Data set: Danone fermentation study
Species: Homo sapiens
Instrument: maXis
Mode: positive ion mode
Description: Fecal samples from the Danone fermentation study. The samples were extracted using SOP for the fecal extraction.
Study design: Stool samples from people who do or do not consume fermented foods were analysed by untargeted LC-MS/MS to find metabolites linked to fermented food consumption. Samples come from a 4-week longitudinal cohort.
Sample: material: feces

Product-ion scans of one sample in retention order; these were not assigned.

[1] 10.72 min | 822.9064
[822.9000,999]
[821.2631,209]
[821.0520,151]
[820.9368,126]
[820.5566,200]
[820.2269,245]
[806.5309,171]
[806.2168,226]
[804.5620,280]
[804.2485,164]
[803.5644,177]
[803.2210,677]
[802.8956,355]
[786.0088,168]
[726.7562,129]
[715.5415,126]
[685.4338,200]
[679.4531,135]
[334.2191,193]
[226.9481,261]
[158.9666,335]
[108.9070,132]

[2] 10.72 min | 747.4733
[745.7415,162]
[745.1765,243]
[744.8366,381]
[744.4992,560]
[744.1672,358]
[729.4854,203]
[726.5148,419]
[726.1622,500]
[725.8202,388]
[725.5564,142]
[725.4830,999]
[725.1497,888]
[724.8098,540]
[711.4308,135]
[710.3962,172]
[709.3738,209]
[709.3379,152]
[472.9171,135]
[362.9274,213]
[268.9600,128]
[226.9508,432]
[200.9504,213]

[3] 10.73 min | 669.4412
[669.4324,999]
[667.7797,297]
[667.6401,135]
[667.5469,235]
[667.4675,352]
[667.4446,330]
[667.1193,146]
[666.7717,257]
[651.7050,73]
[558.9943,71]
[431.9037,75]
[378.2277,71]
[362.9164,91]
[343.2100,84]
[312.2998,80]
[311.2950,303]
[311.2632,77]
[306.9539,75]
[249.1651,73]
[226.9506,625]
[200.1260,66]
[158.9620,255]

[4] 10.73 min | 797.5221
[797.5105,615]
[795.5306,514]
[794.4966,999]
[793.4869,535]
[706.0341,180]
[554.3795,213]
[530.8873,234]
[525.9245,171]
[525.8516,196]
[525.3520,184]
[467.3099,230]
[438.7918,280]
[429.2864,213]
[409.2595,217]
[344.9169,192]
[227.9561,268]
[226.9514,736]
[175.1319,180]
[158.9671,222]
[136.1163,334]
[132.9853,280]
[90.9818,167]

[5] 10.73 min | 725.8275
[725.8312,999]
[724.2156,30]
[724.0763,22]
[723.9888,62]
[723.8265,96]
[723.5673,21]
[723.4919,118]
[723.1606,36]
[722.5129,39]
[709.4865,21]
[706.4937,65]
[706.1450,31]
[704.4650,21]
[687.4487,80]
[686.4376,166]
[685.4370,393]
[420.8929,24]
[337.1079,26]
[216.9214,29]
[158.9603,28]
[117.0887,26]
[87.0451,60]

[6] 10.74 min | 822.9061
[822.8998,999]
[821.0515,177]
[820.5756,132]
[818.2538,57]
[803.8682,194]
[803.5516,132]
[803.2275,141]
[802.8747,89]
[802.2524,58]
[802.2065,61]
[797.3315,60]
[786.0268,109]
[769.3851,84]
[686.4714,60]
[363.9182,57]
[362.9247,60]
[337.1128,72]
[268.9588,57]
[243.9439,55]
[226.9532,161]
[158.9645,55]
[90.9825,58]

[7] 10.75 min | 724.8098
[724.8120,999]
[722.4979,46]
[721.4937,111]
[721.2861,42]
[719.4059,52]
[709.4612,30]
[706.1455,51]
[692.3546,30]
[687.4471,68]
[686.4412,192]
[685.4358,474]
[685.3705,55]
[371.2258,33]
[229.1327,31]
[226.9526,71]

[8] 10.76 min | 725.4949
[725.4940,999]
[723.8278,63]
[723.5043,47]
[723.1553,35]
[722.5044,30]
[718.1901,19]
[715.2346,18]
[710.1735,20]
[707.4521,17]
[706.8267,22]
[706.1324,20]
[687.4364,30]
[686.4457,146]
[685.4360,395]
[683.6540,16]
[420.8819,21]
[226.9542,28]
[158.9642,38]
[87.0453,30]

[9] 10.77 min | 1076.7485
[1076.7402,999]
[1075.2313,77]
[1075.0281,52]
[1073.7268,109]
[1073.2704,68]
[1053.7063,53]
[1053.2052,96]
[1052.7621,58]
[1048.7371,62]
[1030.2185,47]
[952.2858,53]
[838.8436,62]
[810.0509,47]
[770.8610,59]
[498.9048,52]
[430.9136,178]
[362.9319,178]
[301.2102,53]
[294.9425,59]
[243.9402,55]
[226.9494,331]
[158.9628,124]

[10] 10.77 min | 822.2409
[820.5632,999]
[819.9070,768]
[819.7307,398]
[803.9147,518]
[803.5527,647]
[803.1988,425]
[802.8920,388]
[795.6801,361]
[787.0521,462]
[786.0200,564]
[785.5212,712]
[754.9277,314]
[706.6288,370]
[698.5039,351]
[498.8958,407]
[459.7952,342]
[447.8987,453]
[394.2568,388]
[362.9311,666]
[243.9405,314]
[226.9502,897]
[175.0402,314]

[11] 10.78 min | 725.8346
[725.8325,999]
[724.2299,17]
[724.1849,29]
[723.8647,12]
[723.8260,14]
[723.5128,27]
[723.2502,14]
[723.1909,21]
[722.5182,17]
[709.8271,13]
[706.4789,43]
[706.1255,19]
[688.4418,11]
[687.4456,16]
[686.4403,102]
[685.4345,252]
[663.4490,14]
[649.2096,13]
[608.3988,13]
[226.9527,17]

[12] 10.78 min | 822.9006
[822.9031,999]
[821.3303,83]
[821.2355,125]
[820.9681,98]
[820.5827,186]
[820.5553,136]
[819.9116,109]
[817.5254,94]
[813.2236,90]
[806.3513,86]
[803.8840,94]
[803.5654,279]
[803.2229,194]
[802.8798,394]
[802.5384,119]
[797.8529,88]
[786.0106,85]
[685.4224,90]
[430.9187,94]
[421.4483,88]
[226.9524,342]
[158.9600,106]

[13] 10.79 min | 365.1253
[363.2377,121]
[322.9688,24]
[298.8561,33]
[265.0844,36]
[255.1378,45]
[243.0886,31]
[231.0992,32]
[229.2015,26]
[229.0043,31]
[227.0224,28]
[226.9509,718]
[226.9085,29]
[226.8813,33]
[188.0302,34]
[163.0333,57]
[163.0009,100]
[162.0118,36]
[161.0147,54]
[158.9637,548]
[129.0531,27]
[91.9808,33]
[90.9770,999]

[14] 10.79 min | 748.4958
[746.5782,105]
[745.8466,240]
[745.5507,127]
[745.1761,178]
[744.8383,234]
[744.4954,283]
[727.1727,103]
[726.8234,129]
[726.4932,256]
[726.1688,720]
[725.8375,513]
[725.4947,999]
[725.1461,361]
[724.8132,423]
[710.3927,100]
[709.3705,111]
[706.8041,103]
[542.0290,100]
[474.9354,168]
[362.9275,105]
[226.9505,392]
[158.9607,113]

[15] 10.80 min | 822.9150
[821.2659,205]
[821.0588,354]
[820.9473,305]
[820.9156,285]
[820.8669,414]
[820.5519,405]
[820.2313,265]
[820.1570,200]
[810.7543,235]
[806.5594,275]
[804.6192,230]
[803.5478,444]
[803.2250,599]
[802.8761,250]
[798.2679,210]
[797.8721,340]
[785.5133,240]
[685.4233,220]
[515.8948,320]
[271.1494,250]
[242.2848,265]
[226.9530,999]

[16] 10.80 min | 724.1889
[722.5308,95]
[721.5135,84]
[721.4427,48]
[721.4006,52]
[720.5065,56]
[706.8260,56]
[686.4377,270]
[685.4378,999]
[420.8736,48]
[341.1938,64]

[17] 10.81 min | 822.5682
[822.5701,999]
[821.0566,69]
[820.8892,104]
[820.6689,46]
[820.5563,120]
[820.2225,85]
[819.1169,56]
[803.5582,59]
[803.2224,153]
[802.8895,85]
[785.5081,73]
[637.9307,43]
[583.3846,42]
[545.3714,50]
[425.3032,46]
[391.2696,42]
[335.1952,44]
[305.8790,46]
[292.1653,41]
[226.9530,179]
[180.1358,39]
[147.0014,43]

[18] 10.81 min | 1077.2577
[1077.2495,999]
[1075.7212,632]
[1075.4125,77]
[1075.2697,52]
[1074.4452,55]
[1074.2804,57]
[1069.1371,55]
[1053.7037,52]
[1052.7192,61]
[1048.2588,69]
[980.8505,58]
[863.4677,51]
[498.9044,161]
[430.9189,145]
[379.9342,52]
[362.9253,181]
[315.1576,51]
[265.9627,95]
[228.9579,60]
[227.9528,67]
[226.9517,494]
[158.9609,78]

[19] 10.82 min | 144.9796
[144.9818,381]
[131.9619,101]
[123.9640,35]
[121.9658,999]

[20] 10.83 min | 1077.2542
[1077.2545,999]
[1075.7223,654]
[1075.2925,67]
[1074.6082,78]
[1074.2474,47]
[1073.7777,99]
[1073.6146,59]
[1073.2760,82]
[1052.7479,50]
[1001.5028,56]
[793.6160,58]
[488.8800,86]
[470.9331,56]
[460.9152,47]
[362.9260,167]
[294.9295,64]
[270.9751,55]
[226.9530,290]
[217.0456,50]
[158.9635,76]
[148.0077,48]
[87.0490,44]

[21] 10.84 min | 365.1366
[365.1364,999]
[363.1761,7]
[294.9353,15]
[243.0971,6]
[227.9507,13]
[226.9495,174]
[162.9994,5]
[161.0169,9]
[159.9657,11]
[158.9633,135]
[105.0379,6]
[90.9754,130]

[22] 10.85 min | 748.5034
[748.4977,193]
[745.5850,157]
[745.5066,431]
[745.1744,617]
[744.8362,333]
[744.4903,375]
[744.1674,160]
[727.1689,415]
[726.8264,186]
[726.1541,637]
[725.8338,676]
[725.5045,999]
[725.3922,173]
[724.8124,189]
[711.3851,170]
[678.4833,150]
[615.5880,238]
[430.9099,160]
[273.1851,173]
[226.9469,313]
[158.9634,183]
[132.9847,163]

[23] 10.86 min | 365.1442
[363.2346,159]
[351.7269,44]
[296.9746,58]
[280.9559,47]
[277.0716,55]
[251.0953,51]
[251.0295,46]
[244.0941,47]
[227.9566,77]
[226.9509,999]
[213.9711,55]
[184.8925,78]
[163.0701,47]
[162.9961,118]
[162.0490,46]
[160.9660,55]
[159.9664,97]
[158.9647,990]
[149.0185,42]
[108.9891,71]
[91.9789,42]
[90.9771,954]

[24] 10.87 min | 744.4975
[744.4930,999]
[742.5101,77]
[742.4708,68]
[741.7075,57]
[731.1644,64]
[730.1108,57]
[726.8439,52]
[726.5558,52]
[726.1592,126]
[725.8288,300]
[725.5017,371]
[724.8148,84]
[701.4819,70]
[677.4696,58]
[487.3256,55]
[472.9078,61]
[362.9257,64]
[226.9536,118]
[216.9268,65]
[200.9559,84]
[150.1281,97]
[90.9782,51]

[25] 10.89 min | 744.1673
[744.1676,999]
[742.5002,138]
[740.5155,65]
[731.4899,54]
[728.8145,54]
[726.1585,152]
[725.8333,191]
[725.4943,323]
[723.7325,61]
[692.4763,57]
[687.8090,49]
[472.9240,49]
[408.9206,54]
[367.1282,52]
[365.1450,58]
[362.9235,73]
[270.9740,48]
[265.9667,55]
[262.1767,48]
[226.9529,171]
[158.9681,94]
[150.1298,128]

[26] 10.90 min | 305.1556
[305.1565,999]
[303.2584,19]
[303.1408,26]
[272.1247,20]
[259.1273,19]
[243.1799,18]
[237.9992,25]
[236.9963,19]
[218.9270,30]
[212.2336,74]
[211.8773,19]
[170.9613,18]
[168.0331,24]
[158.9665,17]
[113.0581,14]
[91.0548,98]
[90.9787,19]
[82.9427,16]
[81.0559,15]

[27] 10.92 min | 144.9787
[144.9810,270]
[131.9614,111]
[123.9654,20]
[122.9690,31]
[121.9655,999]

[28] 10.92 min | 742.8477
[742.8372,999]
[740.5261,592]
[740.1293,432]
[739.0101,617]
[729.8561,530]
[725.4827,469]
[725.1516,814]
[666.9150,592]
[626.4272,493]
[614.3926,555]
[608.8651,765]
[605.3991,493]
[389.2620,481]
[385.2458,530]
[325.2310,456]
[320.9717,518]
[268.9653,444]
[265.9605,432]
[229.1416,567]
[226.9426,765]
[200.9519,752]
[81.0462,419]

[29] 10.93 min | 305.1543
[305.1576,999]
[303.1719,34]
[303.1088,17]
[247.2509,21]
[214.9491,17]
[213.2403,26]
[212.2362,60]
[163.0955,14]
[126.8463,29]
[91.0544,56]
[90.9795,26]

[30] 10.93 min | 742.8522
[742.8459,990]
[739.4968,880]
[739.2056,367]
[731.9379,440]
[727.0909,422]
[571.0685,385]
[452.2924,339]
[446.2789,376]
[422.2518,541]
[371.2674,339]
[362.9236,669]
[337.1153,431]
[336.9221,339]
[265.9661,440]
[227.9479,394]
[226.9468,999]
[200.9521,532]
[199.0993,394]
[158.9598,367]
[150.1282,632]
[129.9873,596]
[90.9764,513]

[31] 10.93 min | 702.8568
[700.8431,68]
[699.9828,158]
[699.4543,197]
[698.9550,118]
[656.8699,43]
[498.9037,74]
[452.0825,40]
[431.9207,108]
[430.9112,404]
[365.1402,105]
[362.9266,311]
[338.1058,67]
[337.1000,115]
[298.9771,45]
[294.9366,73]
[262.1867,35]
[257.1623,41]
[255.9971,39]
[226.9521,999]
[218.9151,38]
[213.0132,61]
[158.9630,185]

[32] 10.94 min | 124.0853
[124.0862,999]
[84.0487,15]
[83.0604,19]

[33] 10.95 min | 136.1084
[136.1120,999]
[134.0949,24]
[122.0941,26]
[121.0883,131]
[121.0572,5]
[120.0808,17]
[91.0529,7]
[79.0557,8]

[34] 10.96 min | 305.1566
[305.1566,999]
[303.1876,18]
[303.1360,14]
[224.2424,21]
[212.2386,105]
[212.2109,24]
[107.9653,22]
[92.0582,23]
[91.0547,63]
[82.9440,18]
[81.0518,18]
[80.0546,28]

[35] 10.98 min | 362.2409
[362.2395,999]
[360.3662,59]
[360.2924,21]
[358.8315,21]
[243.0947,21]
[228.9597,21]
[227.9553,56]
[226.9507,990]
[218.1206,32]
[199.9946,32]
[176.9716,22]
[163.0762,45]
[159.9727,37]
[159.9483,20]
[158.9638,790]
[156.9873,26]
[134.9954,28]
[133.0891,22]
[90.9763,616]

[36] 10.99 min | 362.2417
[362.2417,999]
[360.3634,32]
[360.2654,15]
[305.0311,11]
[292.8318,14]
[269.2891,12]
[258.8925,22]
[252.8750,14]
[243.1016,11]
[239.1767,11]
[227.9582,40]
[227.1795,11]
[227.0826,11]
[226.9519,517]
[225.9532,12]
[220.9637,13]
[163.0800,11]
[161.0207,14]
[159.9660,11]
[158.9632,291]
[90.9768,378]
[85.0978,11]

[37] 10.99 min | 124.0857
[124.0867,999]
[107.0598,8]
[100.9499,11]
[84.0447,16]
[83.0598,27]

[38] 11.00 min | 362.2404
[362.2424,999]
[360.3718,12]
[360.3198,10]
[358.8389,7]
[358.7546,7]
[316.9536,7]
[305.2479,7]
[293.2128,7]
[227.0354,14]
[226.9508,320]
[185.8839,6]
[159.9663,9]
[158.9646,233]
[149.0664,9]
[135.0020,7]
[91.9778,8]
[90.9764,248]

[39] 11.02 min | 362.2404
[362.2415,845]
[360.3669,56]
[227.9499,28]
[226.9500,896]
[159.9646,26]
[158.9637,521]
[158.9313,21]
[90.9765,999]

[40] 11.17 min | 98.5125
[97.0105,147]
[96.0095,999]
[95.0126,62]
[90.9472,128]
[89.9633,54]
[89.0017,61]
[88.9480,35]
[88.0055,34]
[87.0953,20]
[87.0046,900]
[86.0067,28]
[80.9727,30]
[77.9924,29]

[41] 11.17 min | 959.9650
[959.9594,999]
[957.9819,124]
[934.4929,77]
[879.4080,72]
[873.4407,65]
[866.0825,65]
[851.1474,75]
[850.9669,70]
[839.5483,72]
[791.8965,82]
[728.4719,67]
[681.1981,65]
[676.1123,77]
[664.6427,72]
[627.5947,67]
[549.0724,70]
[480.3598,65]
[365.1385,62]
[355.7127,70]
[336.9568,65]
[297.0530,80]
[149.9957,65]

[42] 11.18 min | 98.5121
[97.0112,158]
[96.0097,817]
[95.9408,42]
[90.9463,138]
[88.0037,48]
[87.1194,45]
[87.0042,999]
[86.9675,45]
[86.0051,37]
[77.9999,68]

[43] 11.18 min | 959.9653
[959.9684,999]
[958.0123,104]
[936.3361,42]
[922.0023,45]
[902.6369,36]
[894.2502,36]
[890.6688,48]
[874.5887,37]
[847.6239,50]
[836.3780,44]
[828.4760,37]
[824.5815,42]
[790.1299,64]
[788.5809,42]
[765.5426,42]
[663.6696,34]
[621.1974,36]
[497.1448,50]
[453.7700,34]
[444.0992,48]
[284.0396,55]
[191.8885,45]

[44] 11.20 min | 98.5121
[97.0078,43]
[96.0089,930]
[95.9869,51]
[95.9751,60]
[95.0132,46]
[92.0859,46]
[90.9480,64]
[89.9536,58]
[88.0049,193]
[87.0842,39]
[87.0043,999]
[82.9964,67]
[80.9758,45]
[78.0027,31]

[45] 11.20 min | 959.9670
[959.9659,999]
[957.9719,187]
[949.8548,55]
[921.9874,62]
[901.2719,81]
[886.5543,64]
[884.7523,59]
[879.0638,59]
[869.4948,50]
[855.5717,69]
[837.5179,59]
[824.1220,50]
[793.4755,55]
[777.5518,69]
[756.6256,47]
[738.9201,71]
[693.9687,59]
[692.2057,62]
[554.6864,71]
[474.1304,47]
[186.1175,66]
[140.0686,55]

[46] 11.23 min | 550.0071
[538.4986,73]
[537.9992,45]
[537.4957,45]
[537.0011,129]
[528.5066,33]
[527.9949,174]
[527.4906,219]
[526.9930,999]
[526.4858,64]
[525.9960,81]
[454.9560,33]
[321.9321,72]
[248.9036,40]
[247.9321,125]
[245.9398,43]
[185.9519,38]
[151.9827,48]
[133.9999,31]
[133.9700,251]
[115.9585,203]
[113.9654,74]
[74.9332,40]

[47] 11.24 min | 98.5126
[97.0107,109]
[96.0096,999]
[90.9472,58]
[87.1075,28]
[87.0043,747]
[86.0084,37]
[78.0012,84]

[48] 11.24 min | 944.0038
[943.9951,999]
[926.7045,76]
[884.9652,58]
[875.3094,88]
[868.8302,60]
[859.0484,74]
[857.0826,72]
[853.6597,74]
[844.5482,55]
[842.0969,55]
[836.0991,60]
[831.1210,60]
[791.5818,67]
[788.7917,74]
[778.2985,74]
[766.0864,62]
[657.5903,58]
[578.5574,55]
[414.3208,106]
[350.8733,55]
[246.8569,60]
[178.9751,88]

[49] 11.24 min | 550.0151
[538.4984,63]
[537.9672,50]
[536.9982,53]
[528.4857,55]
[527.9941,140]
[527.4897,212]
[526.9940,999]
[526.0059,89]
[470.9845,58]
[453.9523,62]
[433.9456,51]
[321.9273,99]
[250.9123,59]
[247.9312,140]
[246.9231,94]
[245.9346,98]
[187.9438,62]
[184.9478,68]
[175.9900,62]
[151.9802,118]
[133.9681,329]
[115.9611,325]

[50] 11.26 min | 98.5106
[97.0090,163]
[96.0099,875]
[90.9478,85]
[89.9649,29]
[88.9545,54]
[87.0808,32]
[87.0043,999]
[82.9930,34]
[78.0002,54]

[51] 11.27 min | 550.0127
[538.5141,87]
[538.4803,64]
[538.0000,68]
[536.9951,200]
[528.9938,92]
[528.5178,59]
[527.9976,153]
[527.4930,292]
[526.9918,999]
[526.4976,60]
[525.9933,155]
[470.9710,73]
[321.9282,87]
[319.9321,81]
[247.9304,141]
[151.9799,66]
[133.9696,349]
[117.9590,97]
[115.9595,449]
[113.9633,59]
[111.9686,65]
[95.0066,64]

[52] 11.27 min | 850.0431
[850.0397,343]
[809.9914,46]
[808.9969,306]
[808.0007,999]
[796.1120,40]
[746.2181,35]
[737.9316,40]
[717.6130,35]
[693.9949,52]
[675.9862,131]
[587.2894,41]
[584.9658,41]
[583.9734,48]
[563.9541,63]
[523.9503,53]
[523.8001,37]
[510.1430,40]
[431.9562,35]
[299.9255,99]
[297.9292,46]
[282.9170,35]
[245.9383,79]

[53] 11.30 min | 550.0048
[538.4995,73]
[537.9937,58]
[537.4930,45]
[536.9960,40]
[536.5096,36]
[528.9903,34]
[528.5001,57]
[527.4941,256]
[527.4410,34]
[526.9937,999]
[526.5049,36]
[525.9919,73]
[338.1043,37]
[321.9289,43]
[262.0619,37]
[247.9319,71]
[184.9478,43]
[151.9784,42]
[133.9698,228]
[131.9773,33]
[115.9598,255]
[113.9646,78]

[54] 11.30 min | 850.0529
[850.0511,360]
[809.0018,312]
[808.9350,43]
[808.0018,999]
[807.8041,48]
[789.6012,42]
[770.5612,54]
[693.1603,47]
[675.9810,186]
[656.9791,47]
[648.0029,40]
[644.9999,40]
[563.9651,90]
[543.9662,85]
[451.9633,47]
[442.4838,39]
[440.0223,39]
[359.9142,46]
[337.9470,61]
[245.9371,92]
[229.9217,47]
[182.9708,47]

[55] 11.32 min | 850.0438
[850.0422,341]
[810.0145,82]
[808.9975,138]
[807.9988,999]
[790.0002,49]
[695.9877,52]
[679.4567,47]
[676.0276,53]
[675.9804,226]
[668.7661,49]
[666.5502,49]
[655.9783,66]
[635.9698,72]
[633.6371,74]
[563.9655,64]
[543.9558,53]
[486.6849,49]
[452.9411,46]
[441.9867,60]
[431.9459,108]
[246.9097,58]
[245.9360,124]

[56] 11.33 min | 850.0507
[850.0435,211]
[809.9808,37]
[808.9922,168]
[808.0026,999]
[807.9030,36]
[757.6293,31]
[747.8374,35]
[723.8104,30]
[693.9965,37]
[675.9883,108]
[675.8804,31]
[665.8209,30]
[612.9125,30]
[563.9598,34]
[543.9680,80]
[500.9983,38]
[471.9509,43]
[462.0076,33]
[411.9431,41]
[265.0181,32]
[245.9283,35]
[243.9378,34]

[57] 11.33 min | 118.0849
[118.0856,999]
[115.9601,49]
[112.9533,52]
[104.9394,193]
[103.9573,52]
[94.9432,119]
[90.9465,62]
[76.9326,52]

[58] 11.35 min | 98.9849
[98.9842,999]
[97.0260,51]
[97.0045,77]
[96.0583,39]
[96.0097,447]
[90.9438,48]
[90.8895,57]
[89.9186,36]
[87.0038,715]
[80.9751,79]

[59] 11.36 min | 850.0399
[850.0437,445]
[810.0011,27]
[809.0022,163]
[808.0009,999]
[801.0976,32]
[800.5363,24]
[777.6828,23]
[751.3789,27]
[695.9913,30]
[675.9810,67]
[655.9726,33]
[608.6495,25]
[584.0117,23]
[431.9418,24]
[359.9410,32]
[299.9305,41]
[246.9222,28]
[245.9364,31]
[245.8860,38]
[234.9662,25]
[175.9884,50]
[105.0338,28]

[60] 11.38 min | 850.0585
[850.0549,387]
[809.0032,215]
[808.0003,999]
[798.7598,33]
[780.1122,47]
[748.8572,31]
[709.1871,36]
[693.9951,52]
[675.9794,75]
[667.7946,33]
[635.9785,48]
[583.9588,30]
[563.9690,69]
[543.9656,49]
[472.9868,46]
[431.9546,39]
[389.9494,30]
[318.9168,39]
[278.8968,30]
[271.8768,30]
[267.0157,35]
[233.9790,47]

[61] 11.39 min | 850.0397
[850.0499,442]
[811.2087,24]
[810.0078,30]
[809.9722,35]
[809.0053,209]
[807.9995,999]
[807.9279,48]
[775.0366,24]
[774.6917,24]
[742.9678,24]
[695.9904,43]
[693.9836,33]
[675.9883,62]
[635.9766,28]
[627.1720,26]
[595.0104,23]
[523.9529,30]
[471.9595,27]
[431.9498,51]
[411.9006,28]
[245.9365,32]
[129.0566,33]

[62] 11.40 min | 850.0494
[850.0479,383]
[811.0200,28]
[810.0079,21]
[809.0032,170]
[808.0013,999]
[807.8999,31]
[776.3400,22]
[675.9717,72]
[626.5926,21]
[572.0526,24]
[571.0618,25]
[566.6801,24]
[563.9760,22]
[333.0122,23]
[331.0414,24]
[320.9110,28]
[250.9032,21]
[247.0075,28]
[245.9364,29]

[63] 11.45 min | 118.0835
[118.0864,999]
[113.9499,72]
[104.9403,61]
[96.0113,72]
[95.0135,72]
[94.0106,61]
[76.9301,47]
